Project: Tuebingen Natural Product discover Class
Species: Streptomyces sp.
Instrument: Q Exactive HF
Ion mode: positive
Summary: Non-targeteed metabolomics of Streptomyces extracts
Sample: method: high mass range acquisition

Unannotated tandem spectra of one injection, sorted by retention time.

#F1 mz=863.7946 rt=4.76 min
91.0546; 28% / 212.2373; 17% / 224.8563; 1% / 303.3365; 3% / 304.2995; 100% / 311.1324; 1% / 490.5618; 1%

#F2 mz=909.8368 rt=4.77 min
91.0546; 24% / 102.0395; 1% / 212.2370; 16% / 219.0308; 7% / 303.3244; 2% / 304.2993; 100% / 601.3021; 1% / 723.8171; 1%

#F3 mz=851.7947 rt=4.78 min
76.0725; 1% / 91.0546; 27% / 212.2371; 18% / 304.2994; 100%

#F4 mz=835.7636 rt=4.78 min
58.0659; 13% / 91.0545; 28% / 109.0481; 5% / 212.2370; 20% / 303.3420; 6% / 304.2994; 100% / 510.4911; 6%

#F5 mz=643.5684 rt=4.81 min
58.0658; 10% / 76.0722; 1% / 91.0546; 27% / 212.2370; 19% / 304.2993; 100%

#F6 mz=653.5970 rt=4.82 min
58.0658; 12% / 76.0723; 1% / 91.0546; 33% / 212.2370; 21% / 304.2993; 100%

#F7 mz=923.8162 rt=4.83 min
91.0546; 22% / 212.2375; 15% / 219.0426; 9% / 219.0685; 6% / 301.9875; 3% / 303.3136; 3% / 304.2994; 100% / 305.3011; 8% / 306.7804; 2% / 420.9504; 3% / 459.1001; 3% / 764.3586; 4%

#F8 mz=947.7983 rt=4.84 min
91.0546; 27% / 212.2370; 18% / 219.0488; 1% / 304.2993; 100% / 305.3040; 1%

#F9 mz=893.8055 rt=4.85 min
63.0207; 2% / 91.0546; 25% / 212.2372; 16% / 238.9340; 2% / 303.3093; 3% / 303.3490; 4% / 304.2995; 100%

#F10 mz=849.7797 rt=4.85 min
91.0546; 24% / 137.8253; 1% / 212.2368; 17% / 237.2028; 1% / 303.3164; 2% / 303.3483; 1% / 304.2994; 100% / 304.3569; 2%

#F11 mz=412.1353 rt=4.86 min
50.0202; 1% / 57.0705; 2% / 69.0705; 23% / 86.0062; 3% / 109.9869; 1% / 129.0116; 7% / 132.0114; 2% / 133.0647; 2% / 134.0684; 1% / 144.8862; 1% / 154.0685; 4% / 198.0611; 1% / 200.0735; 5% / 213.0690; 100% / 214.0529; 71% / 225.0683; 3% / 281.1312; 39% / 303.3315; 4% / 338.0614; 3% / 394.1245; 2% / 412.1354; 14%

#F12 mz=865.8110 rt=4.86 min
91.0546; 29% / 212.2371; 18% / 219.0606; 1% / 304.2994; 100% / 305.3028; 1%

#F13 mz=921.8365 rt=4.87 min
76.0731; 1% / 85.0498; 1% / 90.9554; 1% / 91.0546; 27% / 212.2371; 18% / 219.2423; 2% / 219.2669; 3% / 303.3379; 2% / 304.2994; 100% / 305.3016; 2%

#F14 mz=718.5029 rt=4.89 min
58.0658; 11% / 91.0546; 37% / 212.2376; 19% / 232.0169; 4% / 303.3123; 4% / 304.2994; 100% / 577.5170; 5%

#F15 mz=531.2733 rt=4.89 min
119.0857; 100% / 133.0650; 11% / 190.8524; 4% / 209.1519; 4% / 219.0519; 18% / 287.1595; 6% / 303.3309; 6%

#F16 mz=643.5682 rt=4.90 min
58.0658; 10% / 91.0546; 27% / 212.2370; 18% / 304.2994; 100%

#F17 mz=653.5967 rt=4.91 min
58.0657; 13% / 76.0723; 1% / 91.0546; 34% / 212.2370; 21% / 304.2992; 100%

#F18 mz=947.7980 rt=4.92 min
76.0725; 1% / 91.0546; 29% / 212.2370; 19% / 218.2561; 1% / 304.2993; 100% / 305.3024; 2%

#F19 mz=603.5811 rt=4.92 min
58.0658; 9% / 91.0546; 29% / 212.2370; 19% / 304.2995; 100%

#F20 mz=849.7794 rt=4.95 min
76.0723; 1% / 91.0546; 28% / 212.2370; 18% / 304.2993; 100%

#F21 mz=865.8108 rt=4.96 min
76.0728; 1% / 91.0546; 24% / 212.2370; 18% / 218.2334; 5% / 299.1544; 1% / 303.3274; 2% / 304.2993; 100% / 305.3031; 2%

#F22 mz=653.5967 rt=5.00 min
58.0658; 11% / 76.0723; 1% / 91.0546; 30% / 212.2370; 18% / 304.2993; 100% / 304.3307; 1%

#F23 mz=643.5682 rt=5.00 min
58.0657; 11% / 76.0722; 1% / 91.0546; 29% / 212.2371; 19% / 304.2993; 100% / 385.1794; 3%

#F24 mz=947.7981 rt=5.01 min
91.0546; 33% / 212.2370; 22% / 304.2994; 100% / 305.3033; 3%

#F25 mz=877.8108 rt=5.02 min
91.0546; 25% / 161.0533; 2% / 212.2369; 19% / 219.0359; 7% / 219.0619; 3% / 304.2994; 100% / 304.3308; 1% / 545.0913; 2%

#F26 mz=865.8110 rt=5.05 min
76.0727; 1% / 91.0546; 24% / 212.2371; 16% / 303.3143; 1% / 304.2995; 100%

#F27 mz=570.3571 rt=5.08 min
55.9350; 9% / 71.9298; 3% / 72.9377; 8% / 90.9481; 9% / 129.9711; 4% / 131.9862; 3% / 151.9762; 7% / 242.0598; 4% / 265.0879; 13% / 269.0826; 4% / 273.0781; 10% / 279.1039; 11% / 283.0999; 8% / 287.0937; 6% / 292.1118; 14% / 293.1176; 7% / 294.1278; 100% / 295.1352; 44% / 297.1128; 4% / 312.1439; 12% / 313.1455; 17% / 513.2849; 4%

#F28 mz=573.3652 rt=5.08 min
131.0003; 14% / 143.0000; 12% / 170.9950; 14% / 174.9898; 48% / 177.0053; 12% / 185.0105; 41% / 187.0265; 12% / 189.0053; 100% / 195.0676; 15% / 199.0263; 42% / 203.0210; 71% / 213.0414; 27% / 217.0366; 18% / 219.0581; 15% / 229.0733; 21% / 243.0885; 17% / 295.1180; 25% / 297.1357; 70% / 313.1300; 44% / 315.1462; 27% / 315.1904; 32% / 331.1410; 31%

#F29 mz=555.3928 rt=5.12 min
115.0977; 4% / 218.8567; 9% / 218.8819; 23% / 279.1631; 23% / 297.1354; 7% / 297.1730; 100% / 303.3355; 8% / 315.1841; 85% / 333.1933; 9% / 421.7595; 5%

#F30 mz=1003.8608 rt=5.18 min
83.0798; 1% / 91.0546; 30% / 240.2682; 20% / 332.3304; 100% / 333.3339; 4% / 334.3380; 1%

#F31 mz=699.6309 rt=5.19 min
58.0658; 12% / 91.0546; 28% / 240.2682; 18% / 332.3305; 100%

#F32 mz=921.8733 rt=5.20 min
91.0546; 29% / 92.0580; 2% / 240.2683; 20% / 241.2720; 2% / 332.3306; 100% / 333.3340; 15% / 334.3368; 4%

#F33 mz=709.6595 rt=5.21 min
58.0658; 14% / 83.0798; 1% / 91.0546; 35% / 240.2682; 21% / 332.3305; 100%

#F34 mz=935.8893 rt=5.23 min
91.0546; 27% / 134.0519; 2% / 240.2679; 17% / 303.3233; 4% / 332.2850; 5% / 332.3304; 100% / 333.3325; 13% / 334.3395; 3% / 638.1991; 2%

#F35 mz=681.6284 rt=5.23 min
58.0658; 26% / 70.0507; 4% / 91.0546; 61% / 198.0577; 4% / 212.2369; 19% / 218.1536; 11% / 218.1798; 27% / 240.2682; 21% / 303.3397; 7% / 304.2600; 9% / 304.2991; 100% / 310.0439; 4% / 328.2563; 4% / 332.3305; 100%

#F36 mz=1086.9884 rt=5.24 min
84.0751; 5% / 91.0547; 19% / 240.2692; 16% / 303.3306; 18% / 332.3311; 100%

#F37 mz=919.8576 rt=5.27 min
83.0798; 1% / 91.0546; 27% / 240.2683; 18% / 332.3306; 100%

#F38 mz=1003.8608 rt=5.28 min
83.0799; 1% / 91.0546; 33% / 240.2683; 21% / 332.3306; 100% / 333.3344; 4% / 334.3376; 1%

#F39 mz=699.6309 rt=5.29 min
58.0658; 12% / 91.0546; 29% / 240.2683; 20% / 303.3303; 1% / 332.3307; 100%

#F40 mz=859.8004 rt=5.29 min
91.0546; 33% / 122.8647; 4% / 219.0508; 16% / 240.2682; 15% / 303.3227; 5% / 332.3308; 100% / 383.4263; 4%

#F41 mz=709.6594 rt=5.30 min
58.0658; 15% / 83.0798; 1% / 91.0546; 35% / 240.2682; 21% / 332.3305; 100%

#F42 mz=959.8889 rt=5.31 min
72.8898; 2% / 91.0546; 28% / 101.0716; 2% / 240.2688; 18% / 261.2715; 2% / 268.0760; 2% / 303.3338; 2% / 332.2849; 4% / 332.3307; 100% / 332.3657; 2% / 547.6452; 2% / 624.7927; 2% / 657.2828; 2% / 712.4349; 2% / 815.7879; 2%

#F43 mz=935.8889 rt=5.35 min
83.0798; 1% / 91.0546; 27% / 240.2682; 18% / 332.3306; 100% / 332.3659; 2%

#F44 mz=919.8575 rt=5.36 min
91.0546; 25% / 240.2682; 18% / 332.3305; 100%

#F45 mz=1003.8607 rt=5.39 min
83.0799; 1% / 91.0546; 33% / 240.2682; 22% / 241.2718; 1% / 332.3305; 100% / 333.3340; 5% / 334.3371; 1%

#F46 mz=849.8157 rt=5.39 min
83.0799; 1% / 91.0546; 31% / 240.2683; 18% / 332.3306; 100%

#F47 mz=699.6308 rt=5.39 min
58.0657; 12% / 91.0546; 31% / 219.0296; 1% / 240.2682; 19% / 332.3305; 100%

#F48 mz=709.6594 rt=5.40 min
58.0658; 15% / 83.0798; 1% / 91.0546; 36% / 240.2683; 22% / 332.3306; 100%

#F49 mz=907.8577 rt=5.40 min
83.0803; 1% / 91.0546; 33% / 219.0455; 4% / 240.2681; 18% / 303.3235; 1% / 332.3307; 100%

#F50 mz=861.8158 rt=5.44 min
73.0867; 2% / 91.0547; 31% / 100.0001; 2% / 118.9218; 2% / 223.7442; 2% / 240.2686; 20% / 303.3387; 6% / 332.2852; 3% / 332.3309; 100% / 332.3654; 1% / 469.4460; 2% / 606.2832; 2% / 688.4565; 2%

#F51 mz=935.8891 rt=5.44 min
91.0547; 34% / 92.0581; 4% / 240.2681; 20% / 241.2710; 5% / 243.0482; 2% / 303.3077; 4% / 332.3309; 100% / 333.3339; 38% / 334.3370; 12% / 427.1824; 2% / 474.8967; 2% / 498.2305; 3% / 499.1659; 2% / 784.1021; 2%

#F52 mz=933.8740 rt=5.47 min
91.0547; 29% / 240.2689; 18% / 332.3311; 100% / 332.3672; 2% / 360.3612; 6% / 469.7632; 3% / 708.2473; 3% / 818.5703; 3% / 869.0435; 2%

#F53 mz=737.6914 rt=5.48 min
58.0658; 24% / 83.0802; 1% / 83.0853; 1% / 90.0879; 1% / 91.0546; 58% / 219.0165; 1% / 219.0423; 3% / 240.2682; 19% / 268.2993; 21% / 303.3314; 2% / 332.3307; 100% / 332.3649; 2% / 360.3618; 95% / 360.4009; 2% / 523.4628; 1%

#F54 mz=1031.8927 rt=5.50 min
91.0546; 48% / 204.1403; 1% / 219.0290; 4% / 219.0547; 3% / 240.2684; 11% / 268.2993; 20% / 303.3184; 3% / 332.3306; 57% / 333.3340; 3% / 360.3619; 100% / 360.4007; 2% / 360.4147; 2% / 361.3652; 4% / 623.3787; 1% / 815.8436; 1%

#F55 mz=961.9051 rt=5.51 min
83.0806; 3% / 91.0546; 52% / 219.0330; 14% / 240.2676; 13% / 268.2997; 15% / 303.3321; 5% / 320.8495; 3% / 332.2847; 5% / 332.3306; 92% / 344.3806; 3% / 360.3617; 100%

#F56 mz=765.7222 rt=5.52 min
58.0658; 15% / 90.0873; 1% / 91.0546; 34% / 268.2995; 21% / 360.3619; 100% / 551.5021; 2%

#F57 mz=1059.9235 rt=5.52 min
90.0873; 1% / 91.0546; 33% / 268.2995; 21% / 269.3026; 1% / 360.3619; 100% / 361.3652; 6% / 362.3686; 2%

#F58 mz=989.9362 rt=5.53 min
91.0546; 29% / 219.0168; 1% / 219.0427; 2% / 268.2995; 17% / 332.3316; 1% / 360.3618; 100%

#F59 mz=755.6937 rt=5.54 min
58.0658; 13% / 90.0874; 1% / 91.0546; 32% / 268.2994; 20% / 360.3619; 100%

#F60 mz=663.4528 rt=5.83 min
55.0278; 3% / 55.0313; 1% / 57.0705; 23% / 91.0542; 1% / 147.1165; 2% / 219.0356; 1% / 251.0469; 3% / 307.1091; 2% / 327.0775; 40% / 383.1401; 50% / 439.2026; 67% / 495.2651; 100% / 551.3277; 35% / 607.3901; 8% / 663.4625; 5%

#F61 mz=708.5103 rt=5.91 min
55.0279; 4% / 55.0312; 2% / 57.0705; 16% / 74.0966; 2% / 219.0259; 4% / 219.0525; 2% / 251.0439; 2% / 303.3178; 2% / 307.1080; 1% / 326.2716; 1% / 327.0774; 21% / 363.1685; 1% / 383.0832; 2% / 383.1399; 43% / 439.2025; 65% / 495.2650; 100% / 495.3353; 1% / 495.3513; 2% / 551.3276; 53% / 607.2821; 2% / 607.3896; 30% / 663.4523; 7%

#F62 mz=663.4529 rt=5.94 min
55.0280; 4% / 57.0705; 28% / 91.0546; 1% / 147.1166; 2% / 251.0465; 4% / 307.1088; 2% / 327.0774; 44% / 383.1399; 55% / 439.2025; 67% / 495.2649; 100% / 495.3255; 2% / 551.3275; 36% / 607.3901; 8%

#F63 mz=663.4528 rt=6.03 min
55.0281; 4% / 57.0705; 28% / 91.0545; 1% / 147.1167; 3% / 251.0464; 4% / 307.1092; 2% / 327.0776; 47% / 383.1403; 59% / 439.2028; 71% / 495.2652; 100% / 551.3279; 35% / 607.3907; 8%
